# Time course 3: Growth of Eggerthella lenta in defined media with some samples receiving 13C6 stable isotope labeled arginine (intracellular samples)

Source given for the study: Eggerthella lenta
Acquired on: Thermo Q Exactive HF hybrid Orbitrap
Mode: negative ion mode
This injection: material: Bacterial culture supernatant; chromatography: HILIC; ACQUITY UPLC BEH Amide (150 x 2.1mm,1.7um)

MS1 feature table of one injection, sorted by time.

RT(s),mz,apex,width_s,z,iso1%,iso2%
567,369.1983,2.9e4,5,-,-,-
567,178.0510,2.5e4,17,-,-,-
567,108.0568,2.5e4,7,-,-,-
567,124.0515,1.8e4,6,-,-,-
567,95.0252,1.9e4,14,-,-,-
567,329.1583,1.8e4,6,-,-,-
567,104.8995,1.8e4,4,-,-,-
568,96.9526,1.3e5,13,-,-,-
568,282.0226,8.0e4,4,-,-,-
568,717.2835,6.4e4,4,-,-,-
568,793.4174,3.1e4,4,-,-,-
569,543.1706,1.6e5,5,-,-,-
569,815.2605,3.5e4,3,-,-,-
569,467.1753,1.7e4,9,-,-,-
569,565.1520,2.5e4,4,-,-,-
570,390.8709,2.2e4,5,-,-,-
570,91.0079,2.1e4,4,-,-,-
570,334.0773,1.6e4,4,-,-,-
571,252.0393,2.2e5,6,1,6,-
571,369.0585,1.8e5,7,-,-,-
571,232.9315,1.6e5,6,-,-,-
571,229.9373,9.6e4,5,-,-,-
571,641.1478,6.5e4,5,-,-,-
571,163.0250,3.0e4,14,-,-,-
571,663.1301,2.5e4,4,-,-,-
571,739.1250,2.2e4,5,-,-,-
571,191.9872,2.2e4,6,-,-,-
571,98.9491,1.7e4,6,-,-,-
571,171.9106,1.6e4,3,-,-,-
571,761.1064,1.6e4,3,-,-,-
571,422.9780,1.4e4,4,-,-,-
572,130.0509,1.8e5,3,-,-,-
572,467.0356,1.7e5,6,1,7,-
572,217.0579,1.1e5,6,-,-,-
572,272.0656,1.0e5,13,-,-,-
572,133.0142,7.7e4,6,-,-,-
572,293.0635,7.3e4,9,-,-,-
572,391.0406,7.3e4,7,-,-,-
572,147.0300,5.8e4,17,-,-,-
572,565.0130,5.7e4,4,-,-,-
572,489.0178,5.2e4,7,-,-,-
572,233.9302,4.6e4,5,-,-,-
572,118.9268,3.8e4,7,-,-,-
572,188.9416,3.2e4,6,-,-,-
572,191.0562,2.0e4,17,-,-,-
572,158.0458,1.4e4,7,-,-,-
572,332.0320,4.6e4,3,1,20,-
572,586.9949,3.9e4,7,-,-,-
572,243.0752,3.5e4,4,-,-,-
572,105.9894,1.6e4,6,-,-,-
573,327.0329,6.9e4,4,-,-,-
573,154.0988,6.9e4,4,-,-,-
573,85.0044,1.7e4,14,-,-,-
573,212.1341,1.4e4,6,-,-,-
574,155.0598,6.1e4,5,-,-,-
574,154.0697,4.1e4,6,-,-,-
574,110.0724,2.8e4,4,-,-,-
574,196.9509,2.6e4,9,-,-,-
574,459.0915,1.4e4,6,-,-,-
574,130.0509,1.6e5,3,-,-,-
574,263.1727,1.5e5,3,-,-,-
574,229.0595,1.2e5,4,-,-,-
574,154.0265,8.2e4,3,-,-,-
574,132.0797,7.5e4,4,-,-,-
574,277.0130,6.5e4,6,-,-,-
574,96.9661,5.5e4,6,-,-,-
574,96.9735,5.1e4,10,-,-,-
574,198.9178,4.8e4,7,-,-,-
574,144.0303,4.0e4,15,-,-,-
574,404.1010,3.7e4,4,-,-,-
574,227.0708,2.9e4,4,-,-,-
574,363.0979,2.8e4,4,-,-,-
574,187.0180,2.7e4,4,-,-,-
574,174.9470,2.6e4,4,-,-,-
574,281.0089,1.8e4,8,-,-,-
574,140.9861,1.8e4,15,-,-,-
574,216.0602,1.7e4,3,-,-,-
574,134.9434,1.7e4,10,-,-,-
574,118.0298,1.6e4,8,-,-,-
574,152.0024,1.5e4,9,-,-,-
575,111.0200,1.9e5,15,-,-,-
575,231.0079,7.1e4,4,-,-,-
575,365.0979,6.9e4,5,-,-,-
575,96.9609,6.6e4,4,-,-,-
575,417.0696,4.9e4,6,-,-,-
575,93.0459,3.6e4,6,-,-,-
575,154.0548,3.2e4,4,-,-,-
575,380.9562,3.0e4,6,-,-,-
575,272.0108,2.5e4,5,-,-,-
575,390.9007,2.3e4,7,-,-,-
575,254.9135,1.8e4,4,-,-,-
575,293.1762,1.7e4,11,-,-,-
575,112.0405,1.7e4,11,-,-,-
575,210.0653,1.7e4,9,-,-,-
575,128.0717,1.4e4,12,-,-,-
576,314.9057,1.9e5,22,-,-,-
576,222.0443,4.9e4,12,-,-,-
576,328.9845,4.6e4,5,-,-,-
576,279.0133,4.5e4,8,-,-,-
576,132.9463,4.5e4,22,-,-,-
